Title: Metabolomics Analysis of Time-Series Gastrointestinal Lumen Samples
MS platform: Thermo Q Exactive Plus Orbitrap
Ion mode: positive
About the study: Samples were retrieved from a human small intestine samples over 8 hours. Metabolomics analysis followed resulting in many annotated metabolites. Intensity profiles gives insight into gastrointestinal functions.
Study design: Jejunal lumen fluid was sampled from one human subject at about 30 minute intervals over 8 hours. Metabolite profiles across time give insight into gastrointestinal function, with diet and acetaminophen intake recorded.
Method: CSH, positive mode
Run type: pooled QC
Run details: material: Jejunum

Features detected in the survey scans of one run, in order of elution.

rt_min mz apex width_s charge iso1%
0.08 135.1020 4.4e5 4 - -
0.13 214.0747 3.4e5 20 - -
0.15 158.0307 1.8e5 5 - -
0.17 198.1785 1.8e5 2 - -
0.20 214.1449 3.6e5 6 - -
0.20 196.1804 1.6e5 9 - -
0.21 135.1020 4.4e5 3 1 8
0.22 198.1773 2.3e5 4 - -
0.25 214.0305 4.1e5 6 1 13
0.29 198.1780 2.2e5 2 - -
0.33 125.9867 2.2e5 20 - -
0.34 214.1503 3.4e5 6 - -
0.34 196.1811 1.6e5 11 - -
0.36 198.1775 2.2e5 12 - -
0.37 142.0043 2.8e5 19 - -
0.37 225.2101 6.8e5 2 - -
0.37 239.2257 5.2e5 2 - -
0.37 232.0284 3.1e5 2 - -
0.38 522.2050 1.1e6 2 1 22
0.38 276.1453 1.1e6 1 - -
0.38 414.1785 9.7e5 2 - -
0.38 262.1296 6.7e5 1 - -
0.38 271.0754 6.6e5 2 - -
0.38 180.0874 6.2e5 1 - -
0.38 328.1404 6.0e5 1 - -
0.38 163.0607 5.8e5 2 - -
0.38 198.0981 5.7e5 1 - -
0.38 183.0871 5.4e5 1 - -
0.38 236.1685 5.0e5 2 - -
0.38 145.0501 4.8e5 2 - -
0.38 224.1139 4.7e5 2 - -
0.38 211.1945 3.4e5 2 - -
0.38 147.0770 3.4e5 1 - -
0.38 127.0394 3.1e5 2 - -
0.38 342.1412 2.9e5 2 - -
0.38 163.0396 2.7e5 2 - -
0.38 166.0538 2.5e5 2 - -
0.38 130.0504 2.3e5 1 - -
0.38 204.0875 2.1e5 2 - -
0.38 369.1186 1.6e5 2 - -
0.39 213.1246 8.6e5 3 - -
0.39 516.3010 8.5e5 2 - -
0.39 347.0963 8.4e5 2 - -
0.39 182.0820 8.2e5 4 - -
0.39 480.2798 6.0e5 2 1 30
0.39 381.0810 5.8e5 2 - -
0.39 314.1723 5.0e5 1 - -
0.39 166.0731 4.8e5 3 - -
0.39 391.1026 4.3e5 2 - -
0.39 464.2850 4.1e5 2 - -
0.39 439.1439 4.0e5 2 - -
0.39 499.2936 3.4e5 2 - -
0.39 517.3324 3.1e5 2 - -
0.39 528.3010 2.8e5 2 - -
0.39 154.1232 2.6e5 2 - -
0.39 289.1770 2.5e5 2 - -
0.39 279.1354 2.5e5 3 - -
0.39 316.1389 2.3e5 2 - -
0.39 350.2553 2.1e5 4 - -
0.39 465.2883 2.0e5 2 - -
0.39 355.1029 2.0e5 2 - -
0.39 271.1663 1.9e5 5 - -
0.39 230.1034 1.7e5 1 - -
0.39 177.0552 1.5e5 2 - -
0.39 245.0754 1.0e6 2 - -
0.39 317.0858 5.9e5 2 - -
0.39 423.0658 5.8e5 2 - -
0.39 392.1334 4.8e5 3 - -
0.39 629.3664 4.5e5 2 - -
0.39 329.0857 4.1e5 1 - -
0.39 287.0750 3.4e5 2 - -
0.39 165.0553 2.4e5 3 - -
0.40 291.0963 1.2e6 2 - -
0.40 155.0546 9.5e5 2 - -
0.40 219.0848 9.4e5 2 - -
0.40 280.0932 9.1e5 2 - -
0.40 189.0743 7.5e5 2 - -
0.40 144.1025 5.4e5 3 - -
0.40 275.1112 3.9e5 2 - -
0.40 231.0851 3.4e5 2 - -
0.40 412.2113 3.0e5 3 - -
0.40 187.0695 2.8e5 2 - -
0.40 296.1707 2.4e5 2 - -
0.40 187.1084 2.2e5 3 - -
0.40 259.0802 2.2e5 3 - -
0.40 229.0697 1.4e5 3 - -
0.41 160.0376 1.2e6 2 - -
0.41 204.1239 1.1e6 2 - -
0.41 241.2046 9.7e5 2 - -
0.41 176.0665 5.6e5 2 - -
0.41 146.1182 5.4e5 2 - -
0.41 215.1398 4.7e5 5 - -
0.41 362.9276 4.5e5 1 - -
0.41 219.0276 4.3e5 2 - -
0.41 218.1523 4.2e5 2 - -
0.41 157.0841 4.1e5 2 - -
0.41 160.1338 3.9e5 2 - -
0.41 164.1288 3.7e5 2 - -
0.41 293.1603 2.5e5 4 - -
0.41 210.0512 2.5e5 1 - -
